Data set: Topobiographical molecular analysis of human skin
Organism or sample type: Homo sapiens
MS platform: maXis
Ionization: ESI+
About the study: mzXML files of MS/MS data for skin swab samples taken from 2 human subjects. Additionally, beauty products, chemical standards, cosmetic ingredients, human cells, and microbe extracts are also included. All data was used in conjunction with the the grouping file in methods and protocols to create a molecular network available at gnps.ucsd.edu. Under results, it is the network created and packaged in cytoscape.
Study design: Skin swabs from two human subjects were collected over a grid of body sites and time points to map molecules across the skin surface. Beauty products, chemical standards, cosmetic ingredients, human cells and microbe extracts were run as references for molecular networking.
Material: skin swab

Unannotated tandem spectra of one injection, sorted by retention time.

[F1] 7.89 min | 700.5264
mz 105.033 abund 81; mz 106.033 abund 53; mz 133.085 abund 70; mz 163.075 abund 89; mz 177.110 abund 102; mz 221.134 abund 81; mz 222.143 abund 76; mz 225.256 abund 68; mz 227.134 abund 53; mz 265.164 abund 91; mz 309.187 abund 62; mz 313.312 abund 204; mz 337.102 abund 104; mz 343.157 abund 119; mz 353.219 abund 62; mz 357.333 abund 95; mz 397.246 abund 51; mz 445.387 abund 68; mz 459.295 abund 129; mz 683.530 abund 999; mz 684.531 abund 373; mz 685.538 abund 167

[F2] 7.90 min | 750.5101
mz 117.088 abund 577; mz 141.110 abund 338; mz 173.153 abund 366; mz 174.154 abund 338; mz 232.186 abund 380; mz 243.177 abund 394; mz 251.056 abund 338; mz 272.209 abund 338; mz 277.207 abund 366; mz 298.738 abund 352; mz 301.211 abund 366; mz 330.253 abund 366; mz 337.104 abund 999; mz 338.107 abund 535; mz 339.102 abund 338; mz 365.132 abund 816; mz 384.770 abund 394; mz 670.944 abund 366; mz 732.442 abund 366; mz 743.064 abund 535; mz 746.590 abund 873; mz 747.586 abund 676

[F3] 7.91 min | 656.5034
mz 111.083 abund 64; mz 133.086 abund 181; mz 177.109 abund 134; mz 199.092 abund 64; mz 221.137 abund 159; mz 225.256 abund 66; mz 265.160 abund 106; mz 269.282 abund 91; mz 309.186 abund 72; mz 309.267 abund 57; mz 313.307 abund 140; mz 357.333 abund 191; mz 358.336 abund 115; mz 401.362 abund 68; mz 415.248 abund 81; mz 419.377 abund 66; mz 420.363 abund 62; mz 551.448 abund 62; mz 639.505 abund 999; mz 640.504 abund 321; mz 641.506 abund 178; mz 653.444 abund 83

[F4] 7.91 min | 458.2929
mz 132.089 abund 55; mz 133.084 abund 90; mz 143.087 abund 57; mz 151.094 abund 242; mz 189.162 abund 55; mz 221.153 abund 60; mz 225.107 abund 62; mz 233.114 abund 57; mz 237.169 abund 50; mz 299.234 abund 60; mz 299.297 abund 60; mz 323.277 abund 57; mz 361.329 abund 999; mz 362.336 abund 281; mz 383.348 abund 57; mz 391.318 abund 62; mz 398.328 abund 72; mz 402.232 abund 55; mz 405.340 abund 50; mz 439.346 abund 55; mz 443.337 abund 50; mz 455.353 abund 52

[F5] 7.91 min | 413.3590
mz 105.067 abund 134; mz 107.081 abund 91; mz 119.084 abund 179; mz 123.078 abund 91; mz 123.114 abund 102; mz 144.093 abund 80; mz 159.115 abund 134; mz 161.131 abund 142; mz 173.133 abund 85; mz 177.132 abund 128; mz 187.143 abund 102; mz 199.151 abund 80; mz 201.165 abund 88; mz 213.163 abund 85; mz 259.200 abund 102; mz 296.293 abund 85; mz 297.258 abund 105; mz 354.338 abund 77; mz 395.366 abund 666; mz 396.367 abund 125; mz 396.415 abund 108; mz 411.359 abund 999

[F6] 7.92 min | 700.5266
mz 105.031 abund 134; mz 117.095 abund 144; mz 133.083 abund 226; mz 163.073 abund 272; mz 177.111 abund 318; mz 206.144 abund 95; mz 221.135 abund 104; mz 265.164 abund 122; mz 269.276 abund 122; mz 313.306 abund 202; mz 314.326 abund 95; mz 337.102 abund 339; mz 338.111 abund 113; mz 343.151 abund 174; mz 357.336 abund 186; mz 378.190 abund 101; mz 459.275 abund 125; mz 542.430 abund 98; mz 596.487 abund 101; mz 683.528 abund 999; mz 684.532 abund 425; mz 685.530 abund 156

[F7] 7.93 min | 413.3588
mz 91.058 abund 59; mz 107.051 abund 59; mz 109.098 abund 59; mz 118.073 abund 67; mz 119.083 abund 65; mz 131.088 abund 132; mz 133.108 abund 67; mz 137.131 abund 98; mz 142.076 abund 65; mz 147.110 abund 65; mz 174.989 abund 65; mz 177.128 abund 72; mz 199.145 abund 93; mz 231.172 abund 65; mz 255.212 abund 67; mz 275.274 abund 70; mz 315.238 abund 62; mz 347.113 abund 77; mz 395.364 abund 330; mz 396.370 abund 160; mz 411.301 abund 225; mz 411.360 abund 999

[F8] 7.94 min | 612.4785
mz 117.090 abund 22; mz 133.085 abund 111; mz 177.110 abund 132; mz 221.135 abund 73; mz 265.165 abund 59; mz 269.284 abund 28; mz 309.190 abund 45; mz 313.308 abund 151; mz 314.309 abund 28; mz 353.213 abund 20; mz 357.334 abund 86; mz 371.225 abund 183; mz 372.231 abund 35; mz 401.364 abund 24; mz 507.423 abund 26; mz 595.477 abund 999; mz 596.480 abund 361; mz 597.482 abund 84; mz 598.487 abund 21

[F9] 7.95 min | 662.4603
mz 125.096 abund 597; mz 175.136 abund 347; mz 181.122 abund 319; mz 209.137 abund 319; mz 227.086 abund 347; mz 229.161 abund 347; mz 254.178 abund 333; mz 298.309 abund 305; mz 323.177 abund 305; mz 344.243 abund 347; mz 345.235 abund 305; mz 347.226 abund 333; mz 351.239 abund 333; mz 365.136 abund 999; mz 383.324 abund 319; mz 477.315 abund 333; mz 641.502 abund 333; mz 642.497 abund 402; mz 658.536 abund 805; mz 659.428 abund 611; mz 659.537 abund 375; mz 660.448 abund 486

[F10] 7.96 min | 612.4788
mz 117.089 abund 25; mz 133.085 abund 173; mz 177.111 abund 99; mz 221.137 abund 65; mz 265.163 abund 30; mz 269.282 abund 32; mz 309.190 abund 22; mz 313.308 abund 121; mz 357.333 abund 92; mz 371.226 abund 122; mz 372.229 abund 23; mz 507.422 abund 20; mz 551.450 abund 27; mz 595.477 abund 999; mz 596.480 abund 314; mz 597.484 abund 73

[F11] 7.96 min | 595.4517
mz 125.132 abund 182; mz 133.085 abund 999; mz 155.179 abund 192; mz 161.118 abund 177; mz 169.194 abund 202; mz 174.986 abund 138; mz 175.099 abund 192; mz 177.112 abund 644; mz 221.137 abund 408; mz 239.148 abund 133; mz 265.160 abund 266; mz 266.164 abund 177; mz 269.277 abund 153; mz 313.307 abund 246; mz 314.314 abund 148; mz 327.198 abund 162; mz 357.333 abund 403; mz 371.226 abund 541; mz 372.226 abund 148; mz 463.391 abund 177; mz 551.451 abund 344; mz 552.453 abund 167

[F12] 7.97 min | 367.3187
mz 95.084 abund 43; mz 105.070 abund 35; mz 117.067 abund 35; mz 131.085 abund 28; mz 143.084 abund 25; mz 145.100 abund 62; mz 147.116 abund 51; mz 157.099 abund 41; mz 159.116 abund 64; mz 162.135 abund 34; mz 174.130 abund 36; mz 187.146 abund 35; mz 213.161 abund 36; mz 219.206 abund 29; mz 227.176 abund 31; mz 241.197 abund 33; mz 243.100 abund 28; mz 247.246 abund 27; mz 259.237 abund 40; mz 261.256 abund 36; mz 273.258 abund 28; mz 365.134 abund 999

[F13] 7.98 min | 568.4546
mz 133.085 abund 97; mz 177.111 abund 84; mz 221.138 abund 63; mz 265.162 abund 23; mz 269.282 abund 24; mz 313.309 abund 72; mz 327.201 abund 141; mz 328.204 abund 23; mz 357.334 abund 64; mz 551.451 abund 999; mz 552.454 abund 317; mz 553.456 abund 72

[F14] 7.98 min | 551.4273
mz 111.119 abund 94; mz 117.091 abund 91; mz 133.084 abund 999; mz 134.091 abund 103; mz 135.107 abund 87; mz 155.175 abund 142; mz 161.118 abund 107; mz 177.110 abund 708; mz 221.138 abund 226; mz 222.156 abund 129; mz 223.156 abund 142; mz 225.257 abund 239; mz 239.147 abund 162; mz 265.164 abund 155; mz 269.280 abund 126; mz 283.171 abund 187; mz 313.311 abund 301; mz 314.304 abund 97; mz 327.199 abund 647; mz 328.204 abund 246; mz 357.333 abund 271; mz 549.391 abund 120

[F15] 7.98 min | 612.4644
mz 133.085 abund 390; mz 168.089 abund 120; mz 171.098 abund 151; mz 174.125 abund 125; mz 177.111 abund 198; mz 178.122 abund 146; mz 221.136 abund 146; mz 283.258 abund 213; mz 309.278 abund 192; mz 313.303 abund 219; mz 341.343 abund 130; mz 347.182 abund 130; mz 353.218 abund 161; mz 357.327 abund 151; mz 371.229 abund 192; mz 440.341 abund 130; mz 507.431 abund 198; mz 595.474 abund 999; mz 595.813 abund 125; mz 596.479 abund 453; mz 597.469 abund 281; mz 609.572 abund 125

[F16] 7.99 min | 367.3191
mz 105.067 abund 36; mz 107.082 abund 25; mz 131.088 abund 30; mz 173.122 abund 21; mz 175.094 abund 21; mz 199.145 abund 24; mz 243.089 abund 34; mz 365.135 abund 999

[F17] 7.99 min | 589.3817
mz 129.052 abund 540; mz 132.089 abund 756; mz 149.102 abund 702; mz 155.089 abund 648; mz 185.096 abund 648; mz 215.181 abund 567; mz 217.195 abund 540; mz 231.006 abund 594; mz 262.109 abund 567; mz 262.244 abund 567; mz 270.152 abund 621; mz 277.180 abund 567; mz 277.212 abund 540; mz 284.152 abund 567; mz 295.220 abund 540; mz 309.261 abund 675; mz 401.304 abund 540; mz 426.311 abund 567; mz 523.390 abund 567; mz 551.386 abund 567; mz 556.421 abund 972; mz 587.436 abund 999

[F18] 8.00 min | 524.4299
mz 133.085 abund 82; mz 177.111 abund 66; mz 283.174 abund 149; mz 313.308 abund 67; mz 357.335 abund 28; mz 507.424 abund 999; mz 508.427 abund 233; mz 509.430 abund 36

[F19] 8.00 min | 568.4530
mz 133.084 abund 155; mz 177.109 abund 125; mz 178.116 abund 26; mz 221.135 abund 56; mz 225.258 abund 33; mz 239.147 abund 31; mz 269.281 abund 25; mz 283.176 abund 28; mz 309.188 abund 26; mz 313.307 abund 119; mz 314.315 abund 31; mz 327.200 abund 209; mz 328.202 abund 26; mz 357.336 abund 95; mz 358.333 abund 38; mz 419.371 abund 46; mz 463.396 abund 23; mz 507.423 abund 37; mz 551.451 abund 999; mz 552.452 abund 311; mz 553.456 abund 53; mz 554.459 abund 25

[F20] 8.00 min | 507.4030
mz 111.115 abund 97; mz 113.133 abund 77; mz 127.143 abund 74; mz 133.084 abund 582; mz 135.099 abund 93; mz 141.162 abund 92; mz 177.110 abund 455; mz 178.113 abund 93; mz 183.212 abund 77; mz 195.121 abund 198; mz 221.138 abund 246; mz 225.259 abund 117; mz 239.145 abund 140; mz 269.280 abund 140; mz 283.173 abund 999; mz 284.181 abund 101; mz 313.306 abund 331; mz 314.312 abund 117; mz 357.335 abund 81; mz 427.342 abund 93; mz 463.398 abund 149; mz 505.348 abund 115

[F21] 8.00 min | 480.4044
mz 133.085 abund 118; mz 151.094 abund 31; mz 177.109 abund 101; mz 195.121 abund 28; mz 221.137 abund 54; mz 225.255 abund 31; mz 239.147 abund 243; mz 240.149 abund 39; mz 269.283 abund 21; mz 313.307 abund 103; mz 314.308 abund 23; mz 357.335 abund 38; mz 358.336 abund 23; mz 375.342 abund 26; mz 463.398 abund 999; mz 464.401 abund 340; mz 465.399 abund 71

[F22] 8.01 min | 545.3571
mz 99.083 abund 343; mz 121.097 abund 314; mz 131.085 abund 300; mz 175.134 abund 357; mz 209.117 abund 285; mz 215.128 abund 314; mz 230.155 abund 328; mz 231.139 abund 285; mz 255.227 abund 999; mz 256.232 abund 343; mz 257.230 abund 300; mz 261.109 abund 343; mz 270.146 abund 371; mz 283.263 abund 300; mz 314.273 abund 457; mz 337.099 abund 628; mz 365.301 abund 328; mz 471.836 abund 357; mz 500.085 abund 328; mz 528.377 abund 328; mz 542.354 abund 385; mz 542.480 abund 343

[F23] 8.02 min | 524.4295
mz 133.084 abund 118; mz 177.110 abund 92; mz 221.137 abund 29; mz 269.282 abund 34; mz 283.174 abund 210; mz 313.309 abund 104; mz 314.312 abund 30; mz 357.334 abund 45; mz 507.424 abund 999; mz 508.426 abund 271; mz 509.429 abund 88

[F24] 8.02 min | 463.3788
mz 111.115 abund 93; mz 125.131 abund 123; mz 127.146 abund 81; mz 133.085 abund 972; mz 134.088 abund 79; mz 141.160 abund 131; mz 151.097 abund 153; mz 155.177 abund 93; mz 177.110 abund 365; mz 183.206 abund 113; mz 195.123 abund 159; mz 221.139 abund 224; mz 225.258 abund 157; mz 226.259 abund 81; mz 239.147 abund 999; mz 240.149 abund 234; mz 241.153 abund 127; mz 269.280 abund 81; mz 313.308 abund 178; mz 357.335 abund 131; mz 419.368 abund 141; mz 461.335 abund 93

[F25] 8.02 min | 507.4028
mz 95.051 abund 115; mz 95.085 abund 141; mz 105.071 abund 110; mz 109.099 abund 125; mz 127.145 abund 130; mz 133.083 abund 125; mz 177.109 abund 196; mz 197.119 abund 130; mz 217.148 abund 110; mz 225.118 abund 110; mz 231.124 abund 110; mz 243.155 abund 115; mz 283.170 abund 527; mz 313.312 abund 176; mz 375.349 abund 125; mz 379.322 abund 115; mz 407.364 abund 120; mz 427.334 abund 999; mz 428.337 abund 432; mz 438.948 abund 146; mz 463.397 abund 477; mz 464.398 abund 266

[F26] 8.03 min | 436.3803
mz 133.084 abund 137; mz 177.110 abund 56; mz 195.121 abund 263; mz 196.125 abund 40; mz 225.256 abund 20; mz 313.308 abund 52; mz 357.334 abund 21; mz 419.371 abund 999; mz 420.374 abund 188; mz 421.379 abund 29

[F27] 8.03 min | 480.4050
mz 133.085 abund 120; mz 177.110 abund 65; mz 221.136 abund 22; mz 239.148 abund 189; mz 313.307 abund 36; mz 357.334 abund 23; mz 463.399 abund 999; mz 464.401 abund 257; mz 465.403 abund 33

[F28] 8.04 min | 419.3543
mz 107.068 abund 75; mz 111.115 abund 54; mz 125.131 abund 60; mz 127.144 abund 56; mz 133.085 abund 549; mz 134.086 abund 52; mz 135.104 abund 37; mz 141.163 abund 39; mz 151.094 abund 84; mz 152.099 abund 25; mz 155.178 abund 30; mz 169.190 abund 24; mz 177.110 abund 250; mz 195.121 abund 999; mz 196.124 abund 117; mz 199.148 abund 22; mz 213.161 abund 24; mz 225.254 abund 59; mz 269.283 abund 68; mz 313.307 abund 101; mz 314.318 abund 64; mz 375.345 abund 59

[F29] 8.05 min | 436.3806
mz 133.084 abund 153; mz 177.111 abund 54; mz 195.121 abund 352; mz 196.124 abund 25; mz 313.308 abund 38; mz 419.372 abund 999; mz 420.375 abund 241; mz 421.376 abund 34

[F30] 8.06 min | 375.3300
mz 89.060 abund 31; mz 95.080 abund 25; mz 97.101 abund 27; mz 107.069 abund 106; mz 111.115 abund 61; mz 125.134 abund 25; mz 127.147 abund 58; mz 133.084 abund 514; mz 134.088 abund 58; mz 141.162 abund 60; mz 150.930 abund 27; mz 151.096 abund 999; mz 152.098 abund 50; mz 153.095 abund 42; mz 155.179 abund 93; mz 167.185 abund 39; mz 170.194 abund 25; mz 183.210 abund 31; mz 225.255 abund 73; mz 253.259 abund 27; mz 269.283 abund 27; mz 357.320 abund 27
